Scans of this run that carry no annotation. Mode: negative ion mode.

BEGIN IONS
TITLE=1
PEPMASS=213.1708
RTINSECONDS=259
140.032 100
57.975 50
72.004 50
42.000 25
59.017 25
111.081 25
114.063 25
131.086 25
40.020 21
47.000 21
51.008 21
76.972 21
81.035 21
83.050 21
88.043 21
98.005 21
105.028 21
112.010 21
END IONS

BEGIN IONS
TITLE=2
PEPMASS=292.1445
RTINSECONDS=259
59.015 100
61.991 100
73.040 50
85.041 50
127.050 50
147.042 50
164.065 50
41.007 43
72.011 43
91.054 43
98.024 43
111.995 43
122.057 43
130.090 43
131.003 43
137.046 43
140.035 43
162.058 43
END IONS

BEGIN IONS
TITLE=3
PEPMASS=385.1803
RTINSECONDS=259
164.066 100
147.040 19
119.033 10
59.014 9
100.039 6
101.026 6
89.022 5
END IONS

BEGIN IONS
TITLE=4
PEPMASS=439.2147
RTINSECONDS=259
218.101 100
88.039 35
146.084 10
END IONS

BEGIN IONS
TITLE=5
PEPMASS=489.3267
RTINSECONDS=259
268.111 100
487.304 100
120.013 67
427.238 67
253.094 33
378.155 33
42.000 29
59.011 29
61.992 29
86.031 29
119.034 29
124.007 29
148.179 29
158.966 29
172.915 29
181.103 29
199.039 29
200.055 29
END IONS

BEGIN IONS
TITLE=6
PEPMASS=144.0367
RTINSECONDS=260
42.000 100
82.029 100
61.992 50
99.921 50
45.000 43
52.020 43
55.019 43
56.050 43
59.017 43
74.985 43
85.936 43
END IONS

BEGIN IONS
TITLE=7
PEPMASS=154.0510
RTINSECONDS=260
41.997 100
78.958 100
85.002 100
111.000 100
41.015 50
68.017 50
112.009 50
120.016 50
40.007 43
55.028 43
57.979 43
66.032 43
67.031 43
81.955 43
84.020 43
87.999 43
102.035 43
END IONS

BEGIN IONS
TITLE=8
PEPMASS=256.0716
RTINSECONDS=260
88.039 100
59.018 50
61.989 50
100.039 50
146.087 50
67.029 43
82.034 43
96.959 43
98.070 43
101.024 43
112.991 43
114.976 43
119.034 43
120.969 43
133.040 43
134.958 43
136.007 43
138.020 43
END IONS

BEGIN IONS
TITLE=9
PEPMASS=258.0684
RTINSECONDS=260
100.042 100
59.015 67
140.981 67
41.997 33
72.006 33
79.957 33
88.042 33
122.976 33
127.034 33
139.017 33
180.995 33
196.149 33
41.013 29
58.006 29
61.991 29
69.034 29
74.019 29
80.963 29
END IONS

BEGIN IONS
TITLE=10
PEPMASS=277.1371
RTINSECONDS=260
40.018 100
59.014 100
80.972 50
90.986 50
155.120 50
169.142 50
170.060 50
196.961 50
213.128 50
61.987 43
79.962 43
86.006 43
88.041 43
93.059 43
98.023 43
99.016 43
102.054 43
109.026 43
END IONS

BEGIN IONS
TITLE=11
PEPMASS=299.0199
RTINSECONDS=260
59.016 100
173.014 26
217.001 26
223.027 26
156.982 16
102.054 10
167.121 10
83.053 5
112.986 5
130.086 5
150.008 5
175.029 5
201.022 5
221.067 5
69.003 4
72.048 4
88.041 4
89.026 4
END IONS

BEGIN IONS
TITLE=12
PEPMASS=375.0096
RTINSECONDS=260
217.003 100
173.013 32
152.997 23
153.998 23
59.013 17
61.991 11
174.990 11
314.976 11
375.005 11
73.028 6
152.041 6
156.974 6
159.001 6
315.098 6
57.974 5
71.012 5
78.958 5
89.023 5
END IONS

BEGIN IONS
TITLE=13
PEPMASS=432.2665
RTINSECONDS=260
61.988 100
59.011 26
211.069 26
99.005 13
125.014 13
169.058 13
100.011 11
108.041 11
120.016 11
121.985 11
129.067 11
130.086 11
137.999 11
140.027 11
145.163 11
146.089 11
147.115 11
150.037 11
END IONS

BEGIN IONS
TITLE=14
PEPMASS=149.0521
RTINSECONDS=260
75.012 100
59.017 50
47.017 43
73.031 43
131.036 43
END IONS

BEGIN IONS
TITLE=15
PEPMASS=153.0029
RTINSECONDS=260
78.959 100
END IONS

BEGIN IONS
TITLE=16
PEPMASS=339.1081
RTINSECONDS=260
78.958 100
118.058 67
258.981 67
59.018 33
83.049 33
88.039 33
89.023 33
103.041 33
321.184 33
41.004 29
61.995 29
71.015 29
75.007 29
80.968 29
81.086 29
99.010 29
107.064 29
111.019 29
END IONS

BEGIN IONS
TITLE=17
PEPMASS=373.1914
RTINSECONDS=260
151.999 100
59.011 75
91.019 50
130.087 50
226.129 50
61.988 25
80.966 25
96.007 25
106.977 25
124.008 25
127.049 25
256.979 25
311.166 25
59.968 21
74.030 21
74.995 21
86.026 21
95.049 21
END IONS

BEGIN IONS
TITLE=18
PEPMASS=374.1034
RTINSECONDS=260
152.995 100
78.959 9
END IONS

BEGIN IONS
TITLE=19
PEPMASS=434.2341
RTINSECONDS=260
213.124 100
61.986 10
114.057 10
154.049 10
217.001 10
41.999 5
59.016 5
85.025 5
140.028 5
174.994 5
360.102 5
40.018 4
45.997 4
57.976 4
95.020 4
96.047 4
100.079 4
112.995 4
END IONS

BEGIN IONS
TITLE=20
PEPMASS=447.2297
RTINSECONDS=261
61.990 100
201.028 100
213.124 100
68.999 50
128.037 50
151.067 50
169.096 50
172.119 50
226.065 50
269.149 50
324.124 50
41.998 43
85.003 43
112.988 43
119.941 43
124.041 43
134.058 43
140.063 43
END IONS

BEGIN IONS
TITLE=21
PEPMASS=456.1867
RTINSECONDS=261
235.078 100
205.067 33
174.057 24
218.041 24
46.996 16
104.031 16
157.086 16
190.054 16
101.021 8
143.083 8
152.999 8
173.072 8
188.998 8
242.126 8
251.035 8
43.006 7
59.017 7
60.015 7
END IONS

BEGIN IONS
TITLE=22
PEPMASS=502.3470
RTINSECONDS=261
458.224 100
61.990 53
128.031 32
171.000 21
235.078 21
237.086 21
456.292 21
144.081 11
202.034 11
202.990 11
241.117 11
281.085 11
297.165 11
458.092 11
472.237 11
484.262 11
78.915 9
102.028 9
END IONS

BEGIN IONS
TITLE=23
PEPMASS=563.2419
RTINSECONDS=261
501.184 100
469.157 67
484.142 67
502.248 67
254.115 33
298.103 33
398.942 33
458.224 33
503.115 33
122.973 29
140.025 29
140.998 29
144.031 29
152.995 29
154.040 29
195.030 29
202.074 29
217.003 29
END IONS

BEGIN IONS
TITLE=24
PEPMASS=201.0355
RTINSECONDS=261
59.015 100
END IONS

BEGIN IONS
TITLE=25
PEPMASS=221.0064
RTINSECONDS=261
59.011 100
60.017 10
71.046 10
73.032 10
75.005 10
79.957 10
87.009 10
57.033 9
57.979 9
63.964 9
80.967 9
88.990 9
90.971 9
94.982 9
96.054 9
100.038 9
116.979 9
124.005 9
END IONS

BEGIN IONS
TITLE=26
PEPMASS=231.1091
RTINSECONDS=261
111.057 100
138.060 100
42.003 50
59.015 50
73.033 50
79.957 50
82.020 50
84.044 50
98.027 50
123.038 50
125.076 50
127.088 50
153.061 50
155.071 50
171.139 50
54.035 43
55.041 43
67.033 43
END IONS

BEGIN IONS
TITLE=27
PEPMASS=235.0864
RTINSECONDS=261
46.996 100
59.012 50
78.963 50
130.068 50
144.044 50
205.067 50
74.027 25
80.964 25
147.009 25
153.000 25
174.055 25
177.092 25
190.991 25
45.003 21
58.003 21
61.986 21
68.996 21
71.010 21
END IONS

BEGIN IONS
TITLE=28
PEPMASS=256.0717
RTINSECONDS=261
100.038 100
228.937 67
59.016 33
89.027 33
46.994 29
58.009 29
71.053 29
81.045 29
83.016 29
86.006 29
88.045 29
95.023 29
96.954 29
98.020 29
104.991 29
106.070 29
111.047 29
114.016 29
END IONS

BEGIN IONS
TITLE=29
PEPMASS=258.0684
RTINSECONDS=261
41.995 100
61.990 100
154.038 100
157.093 100
240.997 100
59.015 86
60.019 86
67.994 86
79.953 86
82.063 86
85.048 86
87.006 86
88.043 86
91.027 86
97.042 86
99.051 86
100.044 86
101.026 86
END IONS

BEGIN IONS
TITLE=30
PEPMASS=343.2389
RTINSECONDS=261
283.262 100
130.086 30
83.053 23
201.032 15
228.170 15
59.018 8
74.027 8
81.031 8
112.077 8
113.033 8
157.033 8
166.087 8
195.146 8
240.115 8
42.001 6
58.028 6
85.026 6
99.048 6
END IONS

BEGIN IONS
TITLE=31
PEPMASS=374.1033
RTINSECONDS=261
152.995 100
78.958 11
END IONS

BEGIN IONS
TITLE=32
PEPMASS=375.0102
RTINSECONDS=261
216.998 100
152.995 65
59.012 13
61.989 13
154.008 13
173.018 13
78.955 6
96.953 6
314.966 6
60.994 5
69.003 5
73.040 5
80.967 5
89.026 5
96.009 5
110.060 5
113.070 5
118.041 5
END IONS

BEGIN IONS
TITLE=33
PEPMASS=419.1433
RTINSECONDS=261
154.043 100
198.037 41
127.034 7
162.055 7
181.007 7
100.038 5
112.010 5
119.036 5
197.047 5
END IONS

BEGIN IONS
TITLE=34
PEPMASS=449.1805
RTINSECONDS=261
348.107 100
247.069 64
142.046 51
228.145 51
145.033 38
154.045 38
59.014 25
227.142 25
78.918 13
83.010 13
100.044 13
101.024 13
103.013 13
156.036 13
157.065 13
184.004 13
187.052 13
198.025 13
END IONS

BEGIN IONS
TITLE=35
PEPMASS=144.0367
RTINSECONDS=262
42.002 100
61.990 100
99.927 100
44.015 50
72.009 50
82.035 50
60.017 43
83.050 43
89.021 43
116.048 43
127.028 43
END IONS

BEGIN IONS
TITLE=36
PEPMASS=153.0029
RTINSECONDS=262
78.960 100
END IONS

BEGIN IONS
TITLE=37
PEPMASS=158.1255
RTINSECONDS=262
58.031 100
61.988 100
78.956 100
59.020 50
60.017 50
41.999 43
62.962 43
84.043 43
86.064 43
109.036 43
125.934 43
130.060 43
END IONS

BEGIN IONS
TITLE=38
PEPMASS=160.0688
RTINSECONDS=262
74.025 100
98.024 80
59.017 40
42.000 17
54.038 17
62.000 17
62.967 17
75.940 17
86.022 17
END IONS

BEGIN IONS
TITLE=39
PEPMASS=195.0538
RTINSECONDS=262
79.958 100
106.980 28
80.966 20
131.081 8
87.057 8
END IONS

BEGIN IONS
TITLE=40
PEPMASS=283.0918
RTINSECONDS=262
61.988 100
END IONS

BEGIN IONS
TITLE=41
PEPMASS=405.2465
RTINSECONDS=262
61.991 100
122.976 100
184.063 100
59.022 50
138.027 50
159.012 50
166.014 50
183.047 50
195.042 50
41.999 43
72.996 43
94.980 43
101.023 43
111.020 43
112.044 43
126.051 43
130.012 43
140.083 43
END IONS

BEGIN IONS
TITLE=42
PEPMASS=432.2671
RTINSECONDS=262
61.988 100
211.063 14
45.995 5
59.010 5
110.016 5
138.033 5
167.081 5
288.074 5
END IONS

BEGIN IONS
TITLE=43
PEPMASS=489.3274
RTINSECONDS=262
195.048 100
268.111 24
106.975 12
124.015 12
445.214 12
453.208 12
59.013 10
73.027 10
88.037 10
143.032 10
144.063 10
145.045 10
153.035 10
154.066 10
154.997 10
167.083 10
173.036 10
183.083 10
END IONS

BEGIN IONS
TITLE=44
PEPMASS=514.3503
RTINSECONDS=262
61.988 100
END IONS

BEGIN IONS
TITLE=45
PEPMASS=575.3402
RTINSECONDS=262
122.976 100
61.991 15
94.982 10
545.248 10
79.953 5
293.145 5
452.344 5
514.239 5
105.999 4
138.931 4
143.039 4
171.015 4
172.145 4
185.031 4
187.084 4
193.937 4
206.093 4
211.079 4
END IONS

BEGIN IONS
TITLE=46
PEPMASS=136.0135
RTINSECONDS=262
63.964 100
64.972 67
42.011 33
65.999 33
44.017 29
END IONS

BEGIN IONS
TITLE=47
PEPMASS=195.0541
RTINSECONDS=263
79.957 100
80.966 24
106.978 23
87.057 9
131.084 5
129.065 5
END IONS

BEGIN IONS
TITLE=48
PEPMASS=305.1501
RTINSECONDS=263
59.014 100
61.989 100
71.013 100
111.016 100
115.053 100
139.047 50
157.069 50
158.957 50
58.029 43
63.044 43
78.920 43
85.028 43
87.059 43
101.013 43
113.018 43
118.991 43
121.099 43
122.976 43
END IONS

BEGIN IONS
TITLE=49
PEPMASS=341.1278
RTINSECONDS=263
157.063 100
83.050 67
89.022 67
119.973 67
61.989 33
71.013 33
139.050 33
161.042 33
183.085 33
191.053 33
201.078 33
211.098 33
257.159 33
281.255 33
297.078 33
59.014 29
85.026 29
87.010 29
END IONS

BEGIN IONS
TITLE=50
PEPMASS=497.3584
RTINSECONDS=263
217.005 100
61.989 50
243.155 50
276.026 50
298.186 50
349.030 50
479.256 50
78.958 43
85.032 43
100.989 43
119.031 43
138.976 43
155.998 43
167.053 43
171.037 43
171.979 43
172.994 43
179.059 43
END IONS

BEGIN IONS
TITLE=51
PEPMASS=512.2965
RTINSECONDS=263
452.320 100
288.081 40
291.097 40
383.225 40
172.032 20
195.056 20
430.089 20
451.308 20
452.016 20
494.262 20
497.294 20
60.016 17
61.990 17
98.030 17
130.092 17
155.036 17
158.120 17
185.049 17
END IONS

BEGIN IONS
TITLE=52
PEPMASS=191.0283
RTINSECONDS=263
85.028 100
57.036 67
59.021 33
71.020 33
73.028 33
83.017 33
43.023 29
45.000 29
46.004 29
55.021 29
58.010 29
64.027 29
84.022 29
88.014 29
99.008 29
111.014 29
120.028 29
121.101 29
END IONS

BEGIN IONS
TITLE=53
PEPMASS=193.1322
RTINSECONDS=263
81.035 100
59.016 33
124.005 33
43.020 29
47.993 29
74.990 29
77.045 29
78.959 29
94.980 29
105.050 29
106.981 29
132.932 29
151.041 29
152.001 29
174.933 29
END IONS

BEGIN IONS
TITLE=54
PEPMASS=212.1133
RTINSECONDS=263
59.015 100
130.084 67
76.969 33
87.053 33
121.993 33
141.001 33
42.000 29
45.997 29
61.985 29
63.964 29
64.969 29
79.960 29
82.063 29
84.048 29
90.933 29
94.988 29
100.906 29
124.988 29
END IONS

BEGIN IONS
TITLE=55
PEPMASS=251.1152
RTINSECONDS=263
87.059 100
59.015 50
80.962 50
42.000 43
45.000 43
46.995 43
53.039 43
75.009 43
80.053 43
85.029 43
89.011 43
93.028 43
103.056 43
108.008 43
124.005 43
125.100 43
128.039 43
139.082 43
END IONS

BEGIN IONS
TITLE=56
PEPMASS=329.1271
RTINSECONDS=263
293.141 100
59.014 67
83.045 33
97.061 33
116.036 33
251.128 33
263.134 33
269.216 33
46.996 29
66.010 29
75.007 29
84.055 29
85.030 29
87.009 29
88.041 29
99.054 29
100.039 29
105.015 29
END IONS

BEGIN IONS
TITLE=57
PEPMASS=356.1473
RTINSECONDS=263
61.988 100
134.865 60
89.011 20
114.057 20
117.024 20
130.082 20
134.034 20
60.014 17
79.956 17
88.004 17
110.995 17
128.033 17
131.101 17
135.027 17
140.984 17
143.041 17
165.052 17
169.101 17
END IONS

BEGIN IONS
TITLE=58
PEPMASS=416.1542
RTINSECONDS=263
195.044 100
END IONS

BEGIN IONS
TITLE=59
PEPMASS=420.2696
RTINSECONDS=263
195.042 100
155.048 17
154.045 12
116.072 6
199.043 6
384.243 6
END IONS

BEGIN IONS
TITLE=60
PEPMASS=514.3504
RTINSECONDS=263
61.988 100
END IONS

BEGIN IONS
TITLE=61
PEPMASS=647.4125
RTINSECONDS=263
195.044 100
61.988 6
END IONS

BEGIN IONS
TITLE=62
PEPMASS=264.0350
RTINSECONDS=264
59.015 100
141.981 50
178.052 50
190.064 50
192.069 50
66.010 43
72.013 43
133.048 43
135.040 43
149.030 43
154.015 43
159.044 43
163.103 43
164.057 43
170.013 43
171.971 43
179.055 43
180.078 43
END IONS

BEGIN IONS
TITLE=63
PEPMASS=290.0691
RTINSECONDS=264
61.989 100
46.996 67
63.993 67
184.046 67
59.019 33
60.022 33
89.019 33
100.038 33
130.094 33
148.045 33
154.002 33
182.020 33
226.038 33
230.036 33
44.025 29
56.025 29
73.039 29
81.034 29
END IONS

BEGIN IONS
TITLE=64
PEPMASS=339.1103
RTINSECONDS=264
59.016 100
61.986 67
80.913 33
85.029 33
89.027 33
101.010 33
158.960 33
175.002 33
279.225 33
72.997 29
74.900 29
96.043 29
99.001 29
113.031 29
114.003 29
116.937 29
118.009 29
135.048 29
END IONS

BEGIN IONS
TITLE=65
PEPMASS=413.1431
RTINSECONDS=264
192.032 100
59.014 75
99.015 50
102.027 50
383.227 50
85.033 25
101.021 25
108.017 25
113.021 25
129.004 25
131.031 25
148.049 25
150.015 25
191.030 25
195.048 25
217.001 25
306.022 25
351.226 25
END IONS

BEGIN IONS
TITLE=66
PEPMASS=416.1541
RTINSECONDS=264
195.042 100
END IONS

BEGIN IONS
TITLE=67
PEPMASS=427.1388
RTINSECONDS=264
195.042 100
61.988 18
206.010 13
345.075 7
367.343 7
END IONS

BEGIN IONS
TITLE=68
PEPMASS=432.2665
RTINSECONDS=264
61.988 100
211.069 9
150.044 5
159.067 5
167.034 5
233.034 5
END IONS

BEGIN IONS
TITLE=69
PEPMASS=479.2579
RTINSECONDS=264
258.154 100
88.046 40
79.952 20
99.006 20
195.038 20
217.038 20
252.058 20
298.980 20
95.024 17
111.005 17
120.016 17
121.056 17
122.975 17
144.033 17
145.034 17
162.990 17
166.014 17
171.060 17
END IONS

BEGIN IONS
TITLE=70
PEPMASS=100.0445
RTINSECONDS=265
41.998 100
59.014 86
END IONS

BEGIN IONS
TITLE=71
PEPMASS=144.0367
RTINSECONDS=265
42.000 100
99.924 100
52.020 67
55.018 67
60.016 33
61.984 33
72.011 33
82.033 33
116.048 33
58.042 29
58.978 29
71.013 29
100.075 29
END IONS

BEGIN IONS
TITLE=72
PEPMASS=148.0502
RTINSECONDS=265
46.996 100
END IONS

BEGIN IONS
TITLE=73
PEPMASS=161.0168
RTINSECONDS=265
59.013 100
71.012 100
41.000 33
60.993 33
72.973 33
101.053 33
43.018 29
53.041 29
57.032 29
75.010 29
79.956 29
87.010 29
89.023 29
116.925 29
117.930 29
END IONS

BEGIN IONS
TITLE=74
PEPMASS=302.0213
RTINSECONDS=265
80.915 100
61.992 5
78.918 5
96.961 5
END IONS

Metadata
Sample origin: Haliotis discus hannai
Acquired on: ABI Sciex 5600 TripleTOF
Treatment: 31 °C acute heat for 3 hours
Material: hepatopancreas
Method: negative ion mode, HILIC
Acclimation: 30 °C for 62 days
This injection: heat exposure: group H exposure to 31°C for 3hours; chromatography: HILIC; Acquity UPLC BEH Amide (100 x 2.1mm, 1.7µm)
Title: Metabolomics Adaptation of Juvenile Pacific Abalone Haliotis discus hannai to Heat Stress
